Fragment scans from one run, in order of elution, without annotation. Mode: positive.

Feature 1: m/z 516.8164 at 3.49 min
(133.0857,999) (89.0590,924) (177.1116,778) (221.1389,476) (155.1009,247) (505.7946,164) (243.1550,137) (124.0797,116) (265.1614,104) (199.1277,104) (166.0907,100) (102.0667,98) (513.7795,96) (90.0612,89) (144.0783,85) (131.0723,76) (232.1359,76) (514.3168,72)

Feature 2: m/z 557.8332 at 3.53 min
(133.0853,999) (557.8295,914) (549.3191,834) (89.0590,553) (549.8223,545) (177.1120,418) (546.8399,372) (210.1181,287) (254.1436,276) (188.1029,272) (221.1374,266) (232.1290,201) (166.0903,195) (555.3539,190) (547.3406,181) (555.8564,181) (276.1542,176) (144.0745,154)

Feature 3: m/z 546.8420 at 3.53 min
(89.0583,999) (133.0850,953) (177.1120,605) (545.2878,462) (221.1363,255) (188.1029,213) (210.1178,199) (166.0867,161) (265.1652,140) (243.1517,125) (232.1332,114) (124.0817,101) (87.0419,93) (546.8396,76) (155.1006,70) (309.1873,67) (90.0640,65) (102.0639,63)

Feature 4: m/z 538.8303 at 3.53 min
(133.0857,999) (89.0589,861) (177.1125,599) (221.1383,374) (199.1255,355) (155.0981,206) (87.0420,135) (124.0798,116) (175.0966,106) (265.1657,104) (178.1158,95) (527.3078,83) (80.0528,78) (102.0684,78) (243.1535,78) (527.8088,70) (131.0676,66) (283.1726,63)

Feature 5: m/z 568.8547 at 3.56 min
(133.0853,999) (89.0593,640) (567.3017,480) (177.1120,457) (166.0903,254) (188.1045,189) (221.1355,131) (568.8542,123) (199.1246,109) (243.1515,103) (265.1608,100) (155.0994,96) (232.1305,95) (210.1175,84) (276.1564,83) (178.1150,74) (560.3484,74) (144.0779,72)

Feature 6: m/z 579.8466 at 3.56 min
(579.8443,999) (133.0838,889) (89.0587,787) (571.3318,633) (177.1100,360) (571.8314,335) (577.8715,231) (188.1071,205) (221.1392,202) (232.1284,202) (569.3604,173) (568.8538,160) (166.0895,156) (577.3766,122) (144.0782,107) (193.0501,105) (210.1131,105) (276.1530,104)

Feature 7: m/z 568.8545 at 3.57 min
(89.0591,999) (133.0849,826) (177.1113,486) (567.3040,358) (221.1398,327) (188.1026,235) (210.1176,200) (166.0892,171) (265.1673,162) (276.1552,161) (199.1235,149) (134.0899,145) (243.1503,135) (232.1311,127) (568.8601,121) (397.2374,95) (144.0780,86) (222.1397,74)

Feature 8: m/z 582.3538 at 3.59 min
(133.0856,999) (177.1127,539) (89.0584,488) (221.1384,356) (579.8417,239) (199.1257,230) (571.3289,228) (580.3500,202) (265.1662,174) (571.8346,139) (155.0991,125) (243.1513,123) (580.8474,123) (87.0440,109) (188.1024,96) (175.0967,94) (134.0877,82) (166.0906,79)

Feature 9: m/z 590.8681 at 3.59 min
(133.0849,999) (89.0591,559) (177.1113,376) (589.3111,355) (221.1369,268) (166.0898,170) (254.1430,153) (582.3560,131) (210.1146,111) (199.1269,101) (590.8736,98) (144.0781,90) (587.8406,83) (265.1684,79) (113.0585,69) (243.1467,69) (102.0688,67) (188.1031,66)

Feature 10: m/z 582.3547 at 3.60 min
(133.0848,999) (89.0592,752) (177.1115,644) (221.1376,491) (199.1249,274) (243.1519,268) (265.1634,193) (155.0985,176) (124.0782,119) (175.0949,112) (102.0662,89) (579.8444,89) (168.1046,88) (571.8331,83) (87.0423,79) (571.3338,74) (580.3530,74) (134.0905,73)

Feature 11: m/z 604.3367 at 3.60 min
(604.3377,999) (601.8519,312) (133.0849,258) (89.0594,207) (593.8483,171) (602.3618,160) (177.1120,100) (144.0771,99) (166.0895,95) (593.3457,92) (210.1163,63) (594.3519,58) (601.3309,42) (232.1302,41) (254.1458,39) (131.0693,32) (549.8228,26) (134.0892,24)

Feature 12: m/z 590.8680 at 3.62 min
(133.0850,999) (89.0591,983) (177.1105,634) (589.3120,473) (221.1364,298) (188.1022,269) (199.1291,257) (210.1142,243) (103.0364,236) (265.1597,212) (232.1293,178) (166.0876,173) (124.0814,166) (254.1444,165) (178.1157,154) (243.1487,147) (317.7133,135) (588.3319,132)

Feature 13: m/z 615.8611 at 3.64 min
(89.0585,999) (133.0855,774) (177.1104,671) (221.1366,314) (210.1189,194) (232.1281,192) (612.8811,135) (188.1032,124) (265.1631,117) (155.0973,101) (604.3788,100) (254.1409,98) (309.1882,95) (243.1534,94) (134.0892,90) (87.0428,87) (604.8698,79) (199.1292,75)

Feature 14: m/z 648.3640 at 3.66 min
(648.3666,999) (645.8851,497) (646.3907,315) (89.0582,188) (637.8746,186) (133.0855,166) (637.3776,125) (177.1120,109) (144.0790,73) (221.1360,68) (276.1563,61) (254.1407,53) (188.1045,50) (638.3798,41) (636.4047,40) (271.1552,38) (166.0909,38) (124.0839,37)

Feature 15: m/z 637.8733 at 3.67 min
(133.0845,999) (89.0583,647) (177.1105,626) (232.1327,328) (166.0884,236) (210.1180,185) (637.8783,180) (87.0438,172) (175.0951,171) (144.0744,154) (178.1187,153) (254.1435,147) (276.1509,141) (265.1647,136) (634.8943,131) (230.1468,126) (188.1057,116) (131.0731,110)

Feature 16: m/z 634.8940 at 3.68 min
(133.0851,999) (177.1141,662) (221.1387,541) (634.8926,541) (633.3407,483) (199.1279,415) (89.0596,376) (188.1020,311) (265.1630,306) (87.0420,264) (276.1506,239) (232.1263,222) (317.7126,222) (107.0720,199) (102.0689,196) (631.3682,185) (144.0787,182) (80.0533,180)

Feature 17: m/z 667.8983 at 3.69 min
(667.8970,999) (133.0856,813) (89.0585,593) (177.1096,501) (665.4272,430) (656.9075,347) (665.9250,347) (659.3895,272) (657.4083,251) (659.8864,222) (166.0914,202) (134.0895,170) (665.3916,160) (210.1155,145) (276.1592,140) (660.3708,118) (221.1428,117) (199.1218,114)

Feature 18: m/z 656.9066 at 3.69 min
(133.0851,999) (89.0582,827) (177.1132,685) (221.1398,420) (656.9092,387) (655.3528,350) (80.0537,215) (243.1515,213) (653.3809,176) (265.1620,150) (254.1440,145) (166.0885,136) (188.1066,130) (135.1202,128) (317.7101,123) (309.1861,119) (87.0443,112) (90.0632,112)

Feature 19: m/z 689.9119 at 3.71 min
(689.9103,999) (133.0850,370) (89.0591,276) (687.9380,251) (681.3962,218) (177.1112,192) (687.4431,170) (679.4236,155) (221.1392,144) (188.1034,88) (678.9152,79) (687.3634,77) (131.0721,65) (135.0959,62) (679.9376,61) (144.0784,58) (474.2928,55) (175.0966,50)

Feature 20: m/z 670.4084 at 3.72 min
(133.0848,999) (89.0582,625) (667.8999,478) (221.1377,372) (177.1106,353) (668.4062,231) (199.1259,180) (265.1612,138) (155.0983,128) (87.0440,124) (659.3727,117) (659.8889,114) (102.0680,110) (660.3847,105) (124.0789,97) (668.9020,95) (309.1861,93) (134.0858,90)

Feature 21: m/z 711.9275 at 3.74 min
(711.9260,999) (709.4517,615) (133.0871,421) (89.0577,337) (701.4209,334) (703.4225,252) (709.9520,209) (254.1360,172) (144.0795,164) (175.1014,162) (177.1097,154) (376.1987,119) (321.1882,117) (276.1479,111) (189.1167,109) (178.1132,106) (676.3828,101) (320.1880,98)

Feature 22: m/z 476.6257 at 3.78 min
(89.0587,999) (133.0845,725) (177.1109,498) (155.0981,380) (146.0931,309) (102.0683,232) (199.1245,209) (80.0539,201) (124.0811,176) (168.1049,143) (243.1515,138) (221.1370,130) (164.1099,89) (459.2955,79) (219.1216,69) (474.7499,69) (111.0713,68) (134.0847,66)

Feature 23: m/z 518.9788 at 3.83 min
(133.0859,999) (177.1124,965) (89.0585,730) (80.0542,363) (155.0987,316) (188.1011,258) (221.1395,208) (146.0949,199) (124.0772,195) (102.0674,160) (243.1495,139) (219.1182,117) (175.0891,105) (265.1642,103) (210.1158,95) (144.0752,92) (168.1053,80) (393.2057,80)

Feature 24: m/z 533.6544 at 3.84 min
(89.0592,999) (133.0854,856) (177.1120,632) (221.1368,349) (155.0992,244) (131.0720,219) (102.0674,207) (166.0898,190) (243.1473,179) (199.1220,157) (276.1633,157) (87.0416,152) (144.0782,152) (232.1369,147) (175.0957,138) (146.0905,111) (415.2518,108) (254.1416,101)

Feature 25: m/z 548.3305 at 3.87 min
(133.0849,999) (89.0597,708) (177.1115,560) (221.1442,208) (155.0980,206) (124.0814,188) (166.0893,145) (87.0414,133) (102.0689,133) (168.1060,131) (146.0937,115) (232.1296,115) (188.0990,95) (117.0896,87) (265.1585,81) (134.0864,75) (80.0552,70) (254.1520,68)

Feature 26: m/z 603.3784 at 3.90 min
(215.1270,999) (259.1557,418) (585.3486,186) (347.2043,175) (601.3522,173) (603.3870,172) (133.0850,158) (216.1299,152) (567.3363,150) (89.0609,145) (125.0949,140) (303.1777,137) (586.3575,114) (260.1572,93) (568.3563,81) (304.1840,80) (348.2071,71) (391.2355,69)

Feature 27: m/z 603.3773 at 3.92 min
(215.1272,999) (601.3375,414) (603.3762,363) (133.0845,272) (89.0576,263) (567.3417,225) (303.1786,215) (601.6724,183) (585.3417,174) (216.1324,159) (177.1106,142) (259.1521,129) (188.1028,127) (241.1455,126) (124.0789,99) (586.3375,92) (435.2370,89) (87.0433,84)

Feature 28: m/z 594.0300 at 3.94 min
(133.0855,999) (89.0591,778) (177.1112,562) (221.1374,445) (124.0825,308) (232.1288,235) (155.1003,223) (199.1275,196) (591.3354,194) (144.0741,157) (80.0547,114) (199.1015,106) (243.1461,104) (591.6494,104) (131.0686,90) (534.7829,86) (142.1127,84) (353.2156,80)

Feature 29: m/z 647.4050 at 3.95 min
(215.1289,999) (259.1536,398) (647.3967,360) (611.3666,293) (89.0594,252) (629.3746,224) (303.1789,189) (125.0960,126) (644.0097,122) (216.1339,109) (217.1354,99) (177.1105,82) (329.1160,79) (612.3687,62) (216.9087,58) (391.2326,58) (373.2221,57) (631.3885,56)

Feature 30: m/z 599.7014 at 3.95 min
(133.0851,999) (89.0576,702) (177.1124,385) (221.1351,349) (199.1283,312) (215.1275,256) (243.1522,217) (124.0799,205) (188.1005,205) (146.0941,185) (166.0858,185) (216.1295,146) (232.1352,136) (80.0534,132) (144.0705,122) (175.0998,119) (217.1293,110) (585.3307,110)

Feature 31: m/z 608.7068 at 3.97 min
(133.0848,999) (89.0584,787) (177.1087,393) (221.1427,280) (155.0908,205) (219.1285,168) (178.1122,157) (113.0596,154) (87.0404,147) (543.2185,147) (309.1821,144) (149.9574,140) (317.1412,140) (371.2247,137) (407.1864,137) (587.3224,137) (159.0661,133) (594.2684,130)

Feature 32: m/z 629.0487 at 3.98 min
(133.0845,999) (89.0585,531) (177.1101,462) (215.1314,249) (146.0965,191) (254.1466,169) (87.0404,155) (392.7504,141) (629.0555,141) (295.7052,125) (337.3239,122) (124.0836,116) (155.0995,116) (134.0928,113) (241.1405,113) (344.2094,113) (243.1562,111) (88.0500,108)

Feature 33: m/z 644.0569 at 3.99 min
(133.0847,999) (89.0590,597) (215.1319,254) (232.1315,208) (177.1079,157) (309.1642,155) (642.0455,136) (254.1409,130) (199.1227,125) (265.1572,125) (221.1371,123) (644.0571,111) (394.2040,104) (208.1337,97) (373.2244,95) (257.8176,92) (640.4096,88) (149.0990,86)

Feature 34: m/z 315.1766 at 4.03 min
(315.1766,999) (212.1990,159) (313.2344,116) (117.0697,111) (181.1275,101) (184.0671,82) (184.1201,77) (289.1523,77) (281.1679,70) (175.1492,67) (99.9842,65) (251.0726,65) (137.9637,63) (212.0906,60) (253.1592,60) (193.1241,55) (198.9896,53) (299.1342,51)

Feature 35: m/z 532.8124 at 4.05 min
(177.1113,999) (89.0608,760) (133.0855,607) (146.0950,445) (190.1223,406) (87.0427,306) (210.1144,297) (347.1723,249) (531.1831,249) (232.1291,210) (478.4912,201) (233.7870,191) (270.8490,191) (95.0694,187) (144.0775,187) (274.9651,187) (133.0639,182) (218.1025,177)

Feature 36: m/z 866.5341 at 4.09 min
(866.5366,999) (215.1299,380) (259.1588,287) (260.1568,228) (423.2400,142) (582.0631,135) (303.1810,131) (463.2475,128) (500.2470,124) (124.0825,121) (216.1259,121) (230.1189,121) (435.2635,121) (190.0859,114) (323.1408,114) (212.1296,107) (303.1519,107) (197.1161,104)

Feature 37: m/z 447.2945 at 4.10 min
(447.2927,999) (428.3174,503) (429.3210,153) (427.2448,72) (445.2359,63) (237.0755,61) (430.3255,58) (161.1358,47) (271.1990,35) (403.1487,35) (122.0767,31) (427.7370,30) (119.0878,27) (146.0926,27) (173.1362,27) (177.0787,27) (350.2205,27) (272.7354,26)

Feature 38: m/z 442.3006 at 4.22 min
(143.1060,999) (425.2707,394) (442.3012,198) (89.0594,96) (426.2854,70) (133.0849,59) (144.1113,58) (275.1841,41) (389.7300,40) (181.1166,34) (440.2131,34) (440.2516,34) (140.0641,33) (397.1458,33) (425.1434,33) (429.1124,32) (328.1628,31) (145.1011,30)

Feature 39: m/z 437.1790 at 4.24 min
(437.1816,999) (235.1331,481) (377.1531,227) (175.1106,115) (317.1837,110) (133.0921,87) (197.1202,87) (212.9983,87) (173.1027,84) (410.7545,77) (98.0302,75) (327.1858,75) (119.0873,73) (241.2040,73) (300.9798,70) (346.1929,70) (435.2729,70) (243.1625,68)

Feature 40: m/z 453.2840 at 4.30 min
(453.2834,999) (451.2617,58) (451.1614,51) (131.0844,48) (273.1906,48) (121.1044,46) (168.0015,46) (89.0493,41) (198.1327,41) (175.1137,40) (159.1102,37) (291.1239,37) (451.2303,37) (193.1224,36) (376.2506,36) (371.9532,35) (402.6775,35) (108.0816,33)

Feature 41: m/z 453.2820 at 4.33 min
(453.2833,999) (133.0867,57) (193.1225,45) (430.8892,45) (277.8061,39) (351.2508,38) (131.0860,34) (191.1455,34) (341.4151,34) (393.1945,34) (102.0637,33) (145.0999,33) (211.1240,33) (265.1617,33) (336.0563,33) (258.1372,32) (272.0154,32) (451.0891,32)

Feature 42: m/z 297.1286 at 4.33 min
(297.1299,999) (295.1510,639) (143.1033,97) (221.1210,97) (235.1295,97) (295.1150,97) (195.1393,94) (237.1153,92) (95.0876,89) (273.1002,77) (294.9004,77) (184.9909,70) (153.1237,58) (83.9299,55) (135.1102,55) (216.0889,51) (226.1672,51) (177.0879,48)

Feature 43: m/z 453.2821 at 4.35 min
(453.2819,999) (147.0782,72) (333.1300,67) (244.9577,56) (294.1040,55) (301.1335,55) (351.2484,55) (133.1029,50) (390.2324,50) (246.1040,47) (451.2457,47) (166.0887,45) (376.9070,45) (301.0126,44) (348.2332,44) (109.0971,42) (368.8872,42) (410.1249,42)

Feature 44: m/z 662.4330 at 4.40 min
(143.1068,999) (662.4357,522) (645.4135,265) (144.1097,142) (133.0840,86) (660.3770,82) (243.1465,68) (516.1733,68) (552.0641,68) (438.7453,67) (131.0711,65) (342.2340,65) (228.9482,61) (383.2334,58) (514.0767,58) (340.1469,56) (388.4149,56) (399.0792,54)

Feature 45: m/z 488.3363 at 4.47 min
(488.3397,999) (428.3114,392) (271.2035,245) (161.1290,155) (381.2756,137) (429.3171,137) (178.1226,135) (410.3017,118) (470.3357,110) (413.2667,96) (253.2010,84) (107.0838,80) (109.0678,80) (310.9665,80) (165.0906,78) (411.3080,78) (430.3106,76) (295.1766,72)

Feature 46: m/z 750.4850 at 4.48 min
(750.4901,999) (143.1056,579) (133.0850,335) (89.0592,270) (747.2465,145) (87.0461,141) (435.2754,135) (119.0878,131) (628.2036,122) (329.1066,118) (320.0953,112) (748.4315,108) (146.0936,105) (734.4696,105) (385.0858,102) (747.4052,102) (122.0597,95) (183.1109,95)

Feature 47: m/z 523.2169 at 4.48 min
(523.2190,999) (463.1886,207) (268.1883,151) (177.1101,143) (159.1153,130) (188.1043,103) (483.1106,103) (151.0746,98) (171.1306,93) (403.1760,93) (303.1803,90) (463.1213,87) (481.4025,87) (485.2964,87) (133.0843,85) (349.1719,82) (357.6509,82) (399.1677,82)

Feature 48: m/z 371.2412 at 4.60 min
(371.2375,999) (237.1478,235) (369.2188,208) (369.1885,199) (159.1135,122) (269.1161,101) (89.0661,98) (117.0710,98) (177.1364,96) (164.0853,89) (227.1322,81) (339.2120,81) (105.0718,74) (177.0578,72) (365.1632,72) (297.1493,67) (238.0405,65) (342.0708,65)

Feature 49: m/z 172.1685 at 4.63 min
(172.1659,999) (149.9445,168) (170.0303,149) (158.0439,117) (88.0240,111) (132.9672,108) (130.0018,89) (134.9222,73) (144.0893,60) (131.9319,54)

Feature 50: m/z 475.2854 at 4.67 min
(475.2868,999) (237.0628,151) (473.2850,136) (473.2588,119) (454.9106,110) (163.0390,80) (133.0707,78) (134.0674,78) (425.2486,78) (399.0909,76) (131.0809,73) (161.0907,73) (205.1515,73) (330.8428,73) (123.0463,71) (183.0443,68) (209.1538,68) (215.1741,66)

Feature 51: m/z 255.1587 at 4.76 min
(255.1557,999) (239.1528,143) (169.0668,79) (131.0860,76) (97.0855,69) (193.1351,69) (86.9352,67) (181.1580,67) (178.1284,62) (223.0258,57) (87.0331,52) (210.1325,52) (240.1524,50) (129.0680,48) (219.2087,48) (238.1481,48) (237.1478,45) (237.0247,41)

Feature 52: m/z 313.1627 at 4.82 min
(313.1625,999) (311.1841,134) (152.1187,101) (100.0488,83) (293.1816,83) (95.0754,81) (139.0826,81) (174.1313,81) (215.0350,68) (107.0482,66) (252.2277,63) (270.1389,63) (151.1137,58) (211.1295,58) (266.1275,55) (296.2361,53) (163.1190,50) (141.0898,48)

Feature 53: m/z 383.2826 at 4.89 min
(171.1376,999) (172.1400,122) (365.2541,121) (173.1420,24)

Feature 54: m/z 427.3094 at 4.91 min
(171.1376,999) (409.2794,181) (172.1399,107) (410.2865,41) (427.3130,27) (177.1115,23)

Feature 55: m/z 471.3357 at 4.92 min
(171.1378,999) (453.3043,169) (172.1407,120) (454.3112,56) (133.0853,33) (471.3374,29) (89.0587,27) (469.2007,27)

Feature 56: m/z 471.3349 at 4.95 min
(171.1377,999) (453.3058,167) (172.1405,93) (454.3055,41) (89.0589,37) (471.3336,34) (133.0856,34)

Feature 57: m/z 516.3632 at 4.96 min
(171.1373,999) (514.3589,260) (497.3322,212) (172.1403,96) (498.3345,50) (133.0849,44) (89.0592,40) (177.1123,25)

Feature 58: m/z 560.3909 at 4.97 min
(171.1376,999) (558.3843,460) (541.3585,221) (172.1411,129) (542.3613,53) (89.0590,53) (133.0854,51) (560.3914,31) (177.1110,27)

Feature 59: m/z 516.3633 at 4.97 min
(171.1375,999) (514.3583,222) (497.3320,198) (172.1407,104) (498.3356,45) (89.0589,44) (133.0860,39) (177.1105,24)

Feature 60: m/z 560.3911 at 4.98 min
(171.1376,999) (558.3851,454) (541.3587,234) (172.1411,113) (133.0854,56) (89.0591,50) (542.3615,48) (560.3935,30) (177.1119,29)

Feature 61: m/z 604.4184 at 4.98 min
(171.1376,999) (602.4114,494) (585.3842,143) (172.1408,127) (89.0594,77) (133.0853,63) (586.3855,47) (604.4175,27) (177.1115,25)

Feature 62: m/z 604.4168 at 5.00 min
(171.1376,999) (602.4111,441) (585.3856,151) (172.1412,110) (89.0591,65) (133.0850,57) (586.3866,39) (604.4162,32) (177.1119,22)

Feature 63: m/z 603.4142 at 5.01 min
(171.1375,999) (585.3853,259) (603.4141,247) (172.1406,85) (586.3862,80) (133.0854,74) (89.0589,55) (177.1115,39) (303.2147,24) (587.3946,21)

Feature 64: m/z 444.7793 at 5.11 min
(171.1373,999) (89.0576,266) (172.1387,195) (127.1080,138) (133.0863,128) (427.2910,124) (443.2109,108) (304.2173,79) (109.1037,73) (380.8607,73) (436.2100,71) (125.0920,65) (85.0617,63) (373.2075,63) (221.1340,59) (89.0843,57) (245.0807,57) (263.1494,57)

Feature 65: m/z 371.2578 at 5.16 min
(177.0529,999) (371.2603,928) (325.2498,760) (369.1357,521) (285.1091,391) (147.1141,367) (353.2505,285) (161.0589,226) (145.0261,221) (335.2368,180) (161.1302,175) (157.0999,162) (151.0747,145) (243.1396,143) (369.2336,143) (145.0992,128) (219.0650,128) (175.0718,123)

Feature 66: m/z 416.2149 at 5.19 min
(119.0852,999) (135.0819,161) (120.0868,159) (91.0543,36) (117.0992,24) (398.3212,24) (389.1623,24) (401.2155,24) (133.0684,22)

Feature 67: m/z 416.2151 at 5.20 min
(119.0846,999) (135.0803,290) (120.0886,139) (91.0552,59) (129.0545,39) (136.0826,33) (341.2018,33) (107.0849,32) (87.0410,25) (179.1403,25) (103.0556,25) (355.1289,25) (414.6773,24) (117.0678,22) (230.2199,20) (235.1296,20) (416.2131,20)

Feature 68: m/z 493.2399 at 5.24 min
(493.2354,999) (444.1471,172) (401.1108,147) (313.1786,137) (426.1446,127) (433.2202,127) (173.1356,125) (175.1453,120) (136.9863,112) (445.1559,110) (373.2182,105) (236.1871,97) (373.1963,97) (340.1968,87) (383.1586,87) (417.7770,87) (491.1056,85) (427.1470,82)

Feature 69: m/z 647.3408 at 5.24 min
(335.1645,999) (645.4125,365) (336.1684,352) (571.2717,333) (353.1712,253) (89.0578,218) (145.0497,170) (604.2802,163) (629.2729,154) (321.1490,147) (344.1815,144) (644.0203,131) (287.1642,128) (357.1475,128) (498.2468,128) (643.4109,122) (354.1782,118) (406.7112,118)

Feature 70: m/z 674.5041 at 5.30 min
(674.5134,999) (117.0892,628) (357.1520,286) (175.1283,231) (233.1704,215) (358.1513,208) (657.4831,185) (359.1467,179) (133.0822,156) (465.3418,137) (547.9941,130) (658.8179,130) (199.0943,120) (188.0462,117) (225.1323,114) (233.1210,114) (314.8856,114) (353.1942,114)

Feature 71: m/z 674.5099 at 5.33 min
(674.5032,999) (177.1116,208) (117.0917,178) (357.1494,178) (672.4704,169) (671.3859,160) (89.0586,145) (253.1777,136) (337.1743,136) (658.4907,127) (524.6159,119) (358.1546,116) (131.0706,110) (137.1330,110) (600.3171,107) (563.8715,104) (247.1573,101) (249.1505,101)

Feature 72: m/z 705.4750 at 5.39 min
(357.2789,999) (358.2860,207) (373.2694,181) (375.2838,102) (405.1714,102) (221.1555,101) (356.2648,95) (703.4291,94) (357.1512,92) (200.1543,84) (359.2831,72) (335.1637,67) (374.2797,67) (526.2961,61) (629.3259,61) (645.3450,61) (189.1637,57) (696.9576,57)

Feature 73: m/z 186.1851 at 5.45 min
(186.1871,999) (165.3170,110) (85.0978,52)

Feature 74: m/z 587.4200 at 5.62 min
(199.1691,999) (569.3898,195) (587.4189,171) (200.1721,133) (133.0854,51) (570.3950,51) (89.0589,41) (177.1105,21)

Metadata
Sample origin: Homo sapiens
MS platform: maXis impact HD
Preparation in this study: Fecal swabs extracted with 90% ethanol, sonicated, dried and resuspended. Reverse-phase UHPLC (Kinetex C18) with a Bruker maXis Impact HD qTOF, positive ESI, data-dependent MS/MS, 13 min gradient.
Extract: 90% ethanol-water
Method: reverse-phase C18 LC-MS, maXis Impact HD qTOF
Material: stool (fecal swab)
Data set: American Gut Phase 1 - Metabolomics
